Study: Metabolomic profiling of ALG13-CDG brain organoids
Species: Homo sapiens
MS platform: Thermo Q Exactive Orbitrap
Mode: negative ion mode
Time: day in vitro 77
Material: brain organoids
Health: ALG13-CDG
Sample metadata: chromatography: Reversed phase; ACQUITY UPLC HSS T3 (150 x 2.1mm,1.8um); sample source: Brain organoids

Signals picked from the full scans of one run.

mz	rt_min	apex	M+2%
116.929	26.87	8.3e6	-
301.205	26.87	1.4e6	-
373.234	26.87	8.3e5	-
260.187	26.87	8.0e5	-
394.352	26.88	1.6e6	-
295.239	26.88	1.5e6	-
311.234	26.88	1.0e6	-
439.354	26.89	8.9e5	-
360.238	26.89	7.5e5	-
325.249	26.90	5.2e6	-
115.077	26.90	1.7e6	-
393.348	26.91	7.0e6	-
395.291	26.91	4.8e6	-
429.326	26.91	7.2e5	-
453.370	26.92	1.0e7	3
413.302	26.92	3.5e6	-
337.286	26.92	2.5e6	-
290.197	26.93	3.8e6	-
357.275	26.93	1.2e6	-
397.307	26.94	2.3e6	-
275.186	26.94	1.5e6	-
267.235	26.95	7.8e5	-
265.181	26.96	1.1e6	-
125.097	26.97	1.3e6	-
326.252	26.97	9.7e5	-
716.533	26.97	8.4e5	-
467.186	27.00	2.9e6	-
368.258	27.00	1.6e6	-
636.460	27.00	9.9e5	-
650.476	27.00	7.3e5	-
735.527	27.01	8.5e6	12
449.263	27.01	4.2e6	-
128.108	27.01	2.7e6	-
594.413	27.01	8.0e5	-
463.248	27.01	6.4e5	-
757.509	27.02	1.0e6	-
403.237	27.02	5.6e5	-
677.486	27.02	1.5e6	-
369.239	27.03	2.7e6	-
367.245	27.03	7.1e5	-
